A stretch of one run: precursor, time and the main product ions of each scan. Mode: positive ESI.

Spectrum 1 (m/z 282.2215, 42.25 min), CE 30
m/z (Th): 62.8950,71.0419,81.0411,81.9326,112.8962,114.8930,149.0234,150.8477,169.9384,196.8683,225.0429,239.0938,282.2216
Intensity: 4,5,4,5,7,7,7,6,5,6,15,6,100

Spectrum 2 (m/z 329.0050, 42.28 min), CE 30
m/z (Th): 52.0228,93.9240,98.9847,116.9950,122.9249,124.9232,148.0074,159.0423,174.9924,176.8755,176.9894,245.9888,315.7118
Intensity: 1,1,100,2,2,4,2,7,12,2,5,1,2

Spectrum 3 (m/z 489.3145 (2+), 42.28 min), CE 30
m/z (Th): 70.4092,73.0288,83.0350,89.0606,91.5897,91.5955,101.7250,102.0682,122.9246,124.0812,133.0862,135.3572,147.9425,177.1127,238.6820,593.7309,608.5373,840.9872
Intensity: 22,26,19,100,52,37,22,25,28,38,80,24,21,48,23,24,25,26

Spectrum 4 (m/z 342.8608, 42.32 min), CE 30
m/z (Th): 81.0220,98.9846,101.0240,119.0348,122.9251,132.0449,139.9149,174.9927,190.9118,221.0997,255.8447,317.2852
Intensity: 3,7,23,5,100,7,17,4,4,3,3,4

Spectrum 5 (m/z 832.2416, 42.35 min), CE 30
m/z (Th): 91.0579,164.9891,225.0451,239.0959,299.0617,355.0706,508.5099,549.2774,639.6525
Intensity: 57,33,34,72,100,85,35,38,41

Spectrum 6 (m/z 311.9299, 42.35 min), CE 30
m/z (Th): 51.9955,66.9721,84.0369,91.0548,98.9848,106.9515,139.0756,149.0241,157.9833,176.8754,238.0597,251.0468
Intensity: 25,29,32,100,51,46,34,56,33,64,34,57

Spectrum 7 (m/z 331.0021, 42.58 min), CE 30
m/z (Th): 98.9848,159.0424,174.9920,176.9897,223.0639,225.0416,299.9309
Intensity: 100,8,5,10,11,4,4

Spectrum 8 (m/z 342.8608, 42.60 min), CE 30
m/z (Th): 58.0658,71.0859,98.9847,101.0238,119.0341,122.9251,124.1072,132.0448,139.9148,142.8721,174.9920,190.9111,236.8979,251.0824
Intensity: 3,5,13,22,4,100,3,7,20,4,4,4,4,5

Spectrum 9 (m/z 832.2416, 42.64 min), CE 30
m/z (Th): 91.0580,225.0437,239.0957,297.7650,299.0630,355.0713,356.2537,506.0743,633.6966
Intensity: 98,44,70,38,100,81,42,38,37

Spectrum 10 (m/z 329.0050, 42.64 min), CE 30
m/z (Th): 98.9848,100.9879,116.9952,122.9250,124.9230,146.9796,152.0724,159.0419,174.9922,176.9897,205.8410,222.8204,317.0457
Intensity: 100,1,2,2,3,1,1,6,9,4,1,1,1

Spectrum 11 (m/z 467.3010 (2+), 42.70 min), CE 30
m/z (Th): 73.0293,80.0552,81.8992,84.4886,84.5558,87.0447,89.0605,89.1348,91.5913,116.8336,133.0866,155.6013,161.8352,206.9398,227.4984,228.7834,399.4909,410.9444,497.6902
Intensity: 13,18,11,11,10,18,100,10,42,13,88,12,11,13,11,11,11,12,12

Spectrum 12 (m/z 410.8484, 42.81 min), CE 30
m/z (Th): 61.6835,64.7989,69.7130,81.5786,91.5899,99.7248,122.9251,139.9149,156.7065,211.6142,222.1469,226.3545,237.5685,240.6622,247.5771
Intensity: 6,7,6,6,12,7,100,20,7,6,8,6,8,7,6

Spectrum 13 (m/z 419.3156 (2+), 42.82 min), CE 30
m/z (Th): 71.0864,73.1846,73.7213,85.1021,91.5920,104.8344,114.8937,119.5798,149.0238,157.4303,176.8764,210.3307,438.3780,523.1626
Intensity: 90,16,16,29,73,17,27,19,100,17,22,21,19,21

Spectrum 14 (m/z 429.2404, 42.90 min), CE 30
m/z (Th): 84.9673,119.0310,122.9254,124.9229,139.9157,144.9998
Intensity: 45,52,100,57,71,49

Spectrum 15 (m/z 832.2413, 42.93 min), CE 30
m/z (Th): 70.0554,239.0957,263.3130,299.0625,355.0683,439.5255
Intensity: 26,69,32,100,83,35

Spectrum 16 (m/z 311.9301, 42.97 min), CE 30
m/z (Th): 59.0522,67.8978,91.0551,149.0233,149.0424,160.9021,176.8768,181.0760,251.0475,263.0658,281.9941,291.9678
Intensity: 32,34,100,56,35,72,41,45,46,34,39,37

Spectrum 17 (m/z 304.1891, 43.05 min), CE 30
m/z (Th): 55.0550,69.0707,70.0741,71.0499,111.1174,112.1207,199.1696,200.1730
Intensity: 1,27,1,2,100,8,7,1

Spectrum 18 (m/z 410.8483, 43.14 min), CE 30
m/z (Th): 64.9509,122.9250,139.9150,190.9130,285.9424,383.9869
Intensity: 5,100,20,9,6,6

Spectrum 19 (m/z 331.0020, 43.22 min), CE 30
m/z (Th): 56.9371,98.9848,159.0418,174.9937,176.9895,196.1018,223.0639,223.9489,257.1313
Intensity: 3,100,5,5,10,4,8,4,4

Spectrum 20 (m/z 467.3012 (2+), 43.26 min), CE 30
m/z (Th): 73.0291,79.4226,80.0558,82.1854,83.7696,87.0451,89.0605,91.5907,133.0865,177.1127,382.1674,397.5454,666.0304
Intensity: 11,8,13,9,8,10,100,31,75,23,9,11,13

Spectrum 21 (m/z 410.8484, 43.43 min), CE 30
m/z (Th): 71.9429,73.9492,85.8723,122.9250,129.8866,139.9150,190.9115,218.9085,226.9166,277.1251,399.8751
Intensity: 6,6,5,100,6,20,9,6,6,8,7

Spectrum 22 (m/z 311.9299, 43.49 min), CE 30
m/z (Th): 57.9603,91.0548,105.0563,106.9510,149.0238,160.9013,176.8766,251.0465
Intensity: 29,100,26,49,74,43,45,88

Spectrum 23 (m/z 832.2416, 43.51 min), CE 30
m/z (Th): 62.0155,67.8802,91.0580,110.0445,118.9629,167.0567,221.0833,239.0942,244.2232,252.7766,279.7126,285.0102,299.0617,318.0543,341.9745,355.0699,359.0289,621.3339
Intensity: 19,23,41,22,20,32,22,31,21,22,22,48,100,19,23,85,35,26

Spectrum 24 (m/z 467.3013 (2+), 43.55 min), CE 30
m/z (Th): 67.5197,73.0294,80.0551,87.0450,89.0604,91.5903,102.0681,131.0705,133.0867,134.0902,146.8781,177.1123,566.6766,610.9388,624.6621
Intensity: 11,14,16,14,100,27,34,16,74,16,13,32,15,14,16

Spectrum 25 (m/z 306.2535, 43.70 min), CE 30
m/z (Th): 55.0551,69.0708,70.0741,71.0498,72.0534,83.0863,89.0608,111.1175,112.1208,113.1241,199.1695,200.1730,201.1757
Intensity: 2,38,17,3,1,1,1,100,84,7,3,8,2

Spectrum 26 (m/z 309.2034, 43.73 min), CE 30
m/z (Th): 69.0199,101.0603,111.1165,122.9252,139.9151,149.0239,309.2024
Intensity: 34,100,53,44,62,76,99

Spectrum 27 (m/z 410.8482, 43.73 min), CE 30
m/z (Th): 64.8950,122.9251,139.9149,145.9241,147.9800,300.9702,301.6741
Intensity: 6,100,23,7,7,7,8

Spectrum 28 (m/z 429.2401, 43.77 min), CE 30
m/z (Th): 122.9249,139.9160,310.6966,327.0756,366.7516
Intensity: 100,88,67,83,86

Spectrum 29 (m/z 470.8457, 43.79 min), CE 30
m/z (Th): 61.8935,89.0603,95.9384,112.8964,122.8791,212.2545,308.3643
Intensity: 63,100,66,81,72,74,75

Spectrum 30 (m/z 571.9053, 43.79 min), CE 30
m/z (Th): 68.0653,512.0834,544.2449,545.0917
Intensity: 73,92,100,83

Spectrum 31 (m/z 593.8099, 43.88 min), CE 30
m/z (Th): 55.0629,122.9242,144.9578,179.2321,199.1061,204.0860,244.9895,251.8797
Intensity: 71,100,79,78,79,87,85,85

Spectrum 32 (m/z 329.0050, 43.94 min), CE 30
m/z (Th): 98.9848,116.9953,122.9246,124.9230,142.0942,159.0421,174.9928,176.9897,240.0680
Intensity: 100,2,2,4,1,5,9,3,1

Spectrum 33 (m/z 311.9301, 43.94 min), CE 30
m/z (Th): 50.9159,57.9093,90.0215,91.0548,98.9848,106.9510,149.0236,176.8747,251.0469
Intensity: 27,30,34,56,53,59,46,63,100

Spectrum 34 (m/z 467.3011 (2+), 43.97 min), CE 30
m/z (Th): 73.3890,74.3537,75.3838,89.0606,91.5903,102.0679,133.0862,134.0895,148.6518,170.0005,177.1125,286.7015,328.3550
Intensity: 14,12,12,100,44,16,71,13,15,14,31,16,16

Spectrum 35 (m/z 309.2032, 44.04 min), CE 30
m/z (Th): 61.0884,90.0936,90.9776,101.0606,112.1208,122.9245,149.0239,188.2391,251.2090,309.2040
Intensity: 33,39,71,60,45,100,86,44,51,74

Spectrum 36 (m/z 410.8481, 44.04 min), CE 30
m/z (Th): 112.8964,122.9251,139.9147,190.9113
Intensity: 7,100,17,8

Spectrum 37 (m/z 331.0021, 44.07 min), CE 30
m/z (Th): 78.9829,85.9461,98.9848,159.0422,174.9932,176.9890,200.7866,217.8178,223.0629
Intensity: 4,4,100,7,5,7,4,5,6

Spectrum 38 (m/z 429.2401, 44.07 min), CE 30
m/z (Th): 61.3842,91.5937,101.6913,124.9226,152.1020,204.7104,276.0371
Intensity: 21,100,27,33,29,30,28

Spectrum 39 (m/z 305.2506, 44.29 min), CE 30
m/z (Th): 55.0550,69.0707,70.0741,71.0499,111.1174,112.1207,199.1696,200.1730
Intensity: 1,31,4,2,100,21,6,2

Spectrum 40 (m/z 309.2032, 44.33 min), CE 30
m/z (Th): 90.9773,101.0602,122.9248,149.0231,173.7890,176.1249,309.2026
Intensity: 50,76,76,100,42,47,95

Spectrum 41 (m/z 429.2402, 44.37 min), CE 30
m/z (Th): 79.0283,84.0773,118.0544,124.9231,125.0979,139.9145,185.8713
Intensity: 71,65,69,77,74,100,79

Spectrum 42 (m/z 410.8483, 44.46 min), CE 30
m/z (Th): 84.8967,96.1055,122.9249,139.9148,144.1191,190.9117
Intensity: 5,6,100,21,6,7

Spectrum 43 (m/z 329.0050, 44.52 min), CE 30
m/z (Th): 98.9848,100.9892,116.9952,124.9232,159.0417,174.9927,176.9897,227.8898,296.7494
Intensity: 100,1,2,5,7,10,2,1,1

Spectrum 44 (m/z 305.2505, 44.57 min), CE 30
m/z (Th): 55.0550,69.0707,70.0740,71.0499,111.1174,112.1207,199.1695,200.1730
Intensity: 1,30,4,2,100,21,6,2

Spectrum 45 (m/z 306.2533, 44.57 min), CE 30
m/z (Th): 55.0549,69.0707,70.0740,71.0500,71.0774,72.0534,83.0863,89.0604,111.1174,112.1207,113.1240,199.1698,200.1730,201.1750
Intensity: 2,38,17,3,1,1,1,1,100,86,8,3,8,3

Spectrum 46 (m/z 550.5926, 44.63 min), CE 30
m/z (Th): 57.9186,76.0451,112.8964,154.8491,239.0945,298.3116,550.5926
Intensity: 4,4,5,4,5,6,100

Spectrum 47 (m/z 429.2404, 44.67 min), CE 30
m/z (Th): 88.9429,115.8799,122.9246,166.2140,327.0811,403.0431,417.4813
Intensity: 61,77,88,71,100,86,74

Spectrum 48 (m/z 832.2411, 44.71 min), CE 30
m/z (Th): 73.0476,91.0580,122.9242,167.0562,239.0959,289.7239,299.0615,312.7112,326.7391,355.0694,359.0284,415.0346,581.3961
Intensity: 22,64,22,28,49,29,100,28,25,40,42,24,26

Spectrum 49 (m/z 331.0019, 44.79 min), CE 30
m/z (Th): 96.0169,98.9848,159.0422,176.9894,223.0632,225.0426,292.1015
Intensity: 3,100,10,15,8,5,4

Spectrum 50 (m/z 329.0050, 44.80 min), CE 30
m/z (Th): 98.9848,101.0947,116.9954,122.9246,124.9233,159.0423,174.9929,176.9897,307.7338
Intensity: 100,1,3,2,3,6,10,4,1

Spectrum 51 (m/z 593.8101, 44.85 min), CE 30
m/z (Th): 74.0038,243.1278,311.9409,321.2731,457.8912
Intensity: 87,78,88,82,100

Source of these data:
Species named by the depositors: Reticulitermes speratus
Mass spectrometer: Q Exactive
Sample: isolate: QF_MT548; organism: Reticulitermes speratus; tissue: Queen food
Accession: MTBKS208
